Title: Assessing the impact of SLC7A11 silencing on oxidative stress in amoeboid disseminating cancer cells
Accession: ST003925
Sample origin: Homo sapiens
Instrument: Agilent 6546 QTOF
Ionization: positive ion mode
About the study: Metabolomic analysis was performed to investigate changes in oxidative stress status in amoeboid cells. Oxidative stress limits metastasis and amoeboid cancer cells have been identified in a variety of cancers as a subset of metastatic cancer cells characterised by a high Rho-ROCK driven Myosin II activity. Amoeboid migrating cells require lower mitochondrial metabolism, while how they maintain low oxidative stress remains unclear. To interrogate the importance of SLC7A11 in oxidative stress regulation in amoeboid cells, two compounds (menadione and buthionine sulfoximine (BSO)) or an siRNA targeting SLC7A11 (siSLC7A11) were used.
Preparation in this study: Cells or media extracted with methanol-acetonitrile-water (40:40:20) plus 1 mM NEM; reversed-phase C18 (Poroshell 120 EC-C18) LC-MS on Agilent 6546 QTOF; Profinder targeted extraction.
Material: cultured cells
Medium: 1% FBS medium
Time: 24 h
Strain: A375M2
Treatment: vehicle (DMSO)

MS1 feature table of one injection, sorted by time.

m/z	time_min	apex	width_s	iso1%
126.053	13.58	6.1e3	12	-
446.213	13.59	3.3e4	5	27
155.079	13.59	1.1e4	5	-
273.080	13.59	7.0e3	5	-
274.088	13.59	5.7e3	5	-
320.156	13.63	9.2e3	7	-
414.098	13.64	5.4e3	4	-
773.265	13.66	1.4e4	4	48
102.924	13.66	1.1e4	142	-
376.144	13.66	7.6e3	6	-
469.177	13.68	5.5e3	6	-
236.897	13.78	1.7e4	191	-
427.273	13.79	1.1e4	5	-
266.169	13.81	2.5e4	6	-
496.336	13.83	6.9e3	9	-
196.905	13.84	3.0e4	152	-
1409.512	13.89	6.3e3	13	90
1208.731	13.91	8.0e3	7	-
1208.870	13.91	7.5e3	7	-
1410.182	13.91	6.8e3	6	-
1209.006	13.91	6.6e3	4	-
1208.742	13.91	6.5e3	7	-
1208.594	13.91	6.0e3	10	-
1409.843	13.91	5.6e3	10	-
1211.869	13.91	5.2e3	6	-
471.178	13.93	2.9e4	6	26
1208.297	13.93	6.0e3	5	-
341.152	13.93	5.9e3	20	-
476.139	13.93	5.5e3	12	-
1212.019	13.93	5.3e3	9	-
1410.003	13.93	5.3e3	10	-
1208.581	13.95	7.2e3	10	-
397.149	13.95	6.7e3	5	-
1208.449	13.95	5.6e3	7	-
1209.011	13.95	5.4e3	9	-
1208.429	13.95	5.2e3	5	-
1208.880	13.96	5.6e3	12	-
420.204	14.00	1.2e4	6	-
186.219	14.01	9.3e3	6	-
311.099	14.01	7.7e3	5	-
453.182	14.06	2.6e4	6	27
469.156	14.06	9.4e3	6	-
263.122	14.06	7.3e3	6	-
298.867	14.08	8.7e3	169	-
198.938	14.08	7.4e3	180	-
487.174	14.16	7.0e3	5	-
447.287	14.18	1.1e4	17	29
451.189	14.18	6.0e3	5	-
353.189	14.18	5.3e3	8	-
289.137	14.20	1.2e4	7	-
514.294	14.28	1.2e4	5	-
402.125	14.28	5.7e3	5	-
475.356	14.30	1.4e4	5	-
453.183	14.31	2.2e4	5	28
469.157	14.31	9.7e3	6	-
267.116	14.31	5.0e3	5	-
242.281	14.33	3.4e4	6	19
589.446	14.33	1.0e4	12	42
518.315	14.35	2.6e4	56	35
496.334	14.35	2.6e4	63	-
360.270	14.35	1.0e4	5	-
348.183	14.38	5.3e3	4	-
467.390	14.40	1.4e4	5	36
497.337	14.40	8.2e3	56	-
235.127	14.40	5.3e3	9	-
611.428	14.41	2.0e4	16	36
393.111	14.43	9.0e3	6	-
449.093	14.45	1.6e4	6	-
694.212	14.45	1.0e4	6	40
716.205	14.45	8.1e3	6	-
645.210	14.45	7.5e3	4	-
778.175	14.45	6.3e3	5	-
324.608	14.45	5.2e3	4	-
710.189	14.46	2.8e4	6	43
323.591	14.46	1.9e4	6	38
1273.449	14.46	1.8e4	5	84
840.145	14.46	1.1e4	6	41
643.264	14.46	1.1e4	5	43
481.166	14.46	9.1e3	6	-
315.602	14.46	6.7e3	6	-
862.126	14.46	5.4e3	5	-
469.157	14.48	1.5e4	6	29
336.174	14.48	1.1e4	6	-
846.160	14.48	5.4e3	5	-
453.182	14.50	2.3e4	7	32
197.126	14.50	8.1e3	8	-
281.096	14.50	7.0e3	6	-
334.290	14.51	6.4e3	5	-
337.194	14.53	7.2e3	7	-
299.107	14.53	5.2e3	12	-
226.250	14.55	1.3e4	5	-
155.079	14.55	6.7e3	7	-
467.162	14.55	5.3e3	5	-
183.110	14.56	7.9e3	6	-
126.053	14.56	5.8e3	16	-
539.148	14.58	3.1e4	6	27
501.193	14.58	7.4e3	5	42
491.126	14.61	5.8e3	5	-
373.216	14.61	5.4e3	15	-
572.408	14.63	1.2e4	6	44
539.398	14.63	5.0e3	41	-
426.364	14.65	6.7e3	4	-
453.183	14.66	1.8e4	6	36
469.157	14.66	1.4e4	6	26
212.115	14.66	9.3e3	5	-
147.078	14.70	3.0e4	6	12
119.084	14.70	1.3e4	6	-
366.138	14.71	2.4e4	6	23
191.104	14.71	1.0e4	6	-
477.159	14.71	1.0e4	11	-
172.167	14.71	6.9e3	4	-
142.157	14.71	5.2e3	5	-
365.189	14.73	5.2e3	61	-
469.178	14.78	3.2e4	6	25
345.083	14.78	2.1e4	10	22
271.271	14.80	9.4e3	7	-
557.214	14.80	7.8e3	7	-
211.142	14.83	1.5e4	6	-
313.353	14.83	1.0e4	13	30
279.153	14.83	5.8e3	9	-
453.205	14.85	3.1e4	7	26
296.253	14.85	9.0e3	5	-
285.286	14.85	5.9e3	8	-
240.230	14.86	6.4e3	6	-
555.200	14.86	5.5e3	6	-
338.338	14.88	2.9e4	7	29
377.346	14.88	2.1e4	6	39
648.220	14.88	7.7e3	8	-
301.281	14.88	6.3e3	5	-
320.327	14.88	5.1e3	7	-
567.273	14.90	9.2e3	6	-
340.278	14.91	2.5e4	6	24
318.296	14.91	2.4e4	5	24
435.204	14.91	1.1e4	6	-
877.531	14.91	8.5e3	6	46
501.192	14.93	9.4e3	6	-
295.065	14.93	8.8e3	6	-
1037.572	14.93	8.3e3	8	67
230.245	14.93	6.9e3	6	-
563.231	14.93	5.7e3	9	-
218.151	14.93	5.1e3	6	-
1023.358	14.95	1.7e4	5	56
240.133	14.95	6.7e3	6	-
395.163	14.95	6.0e3	18	-
270.072	14.95	5.2e3	5	-
565.182	14.96	5.6e3	8	-
453.182	14.98	7.6e3	6	-
384.304	15.00	9.9e3	9	27
362.322	15.00	9.8e3	5	-
485.151	15.00	6.1e3	7	-
186.220	15.01	8.6e3	8	-
391.124	15.01	5.4e3	5	-
323.142	15.03	6.8e3	15	-
505.329	15.05	2.0e4	16	33
326.313	15.05	7.5e3	5	-
224.235	15.05	5.2e3	5	-
773.265	15.05	5.1e3	6	-
249.218	15.06	3.4e4	13	22
382.338	15.06	6.2e3	5	-
331.245	15.08	2.3e4	6	30
548.334	15.08	6.6e3	10	-
353.153	15.08	5.7e3	6	-
270.073	15.08	5.6e3	6	-
399.194	15.10	3.2e4	19	25
469.178	15.10	3.0e4	6	24
288.286	15.10	1.5e4	5	21
343.292	15.10	1.3e4	7	-
501.193	15.10	1.1e4	8	30
240.229	15.10	9.3e3	7	-
338.262	15.10	6.8e3	5	-
133.063	15.10	6.6e3	6	-
365.273	15.11	1.8e4	7	33
519.142	15.11	9.0e3	6	25
1023.358	15.16	1.1e4	5	53
323.302	15.16	9.7e3	5	-
509.098	15.16	8.9e3	6	-
1037.574	15.16	7.6e3	7	74
539.148	15.18	1.3e4	6	28
472.189	15.18	8.2e3	14	31
339.131	15.23	1.0e4	6	-
451.226	15.23	5.8e3	7	-
317.149	15.25	6.1e3	6	-
258.879	15.26	5.3e3	168	-
250.175	15.28	1.3e4	11	24
353.385	15.28	8.7e3	10	-
485.231	15.31	7.7e3	9	-
397.179	15.33	2.5e4	13	21
466.236	15.33	1.5e4	6	27
733.274	15.33	9.9e3	6	50
200.235	15.35	8.6e3	6	-
310.268	15.35	7.3e3	5	-
414.328	15.36	1.9e4	5	31
441.205	15.36	1.7e4	6	23
244.261	15.36	1.3e4	6	-
471.215	15.36	1.2e4	21	-
332.327	15.36	9.3e3	10	20
254.245	15.36	8.6e3	5	-
425.167	15.36	6.7e3	6	-
227.122	15.40	9.8e3	7	-
245.126	15.40	5.7e3	3	-
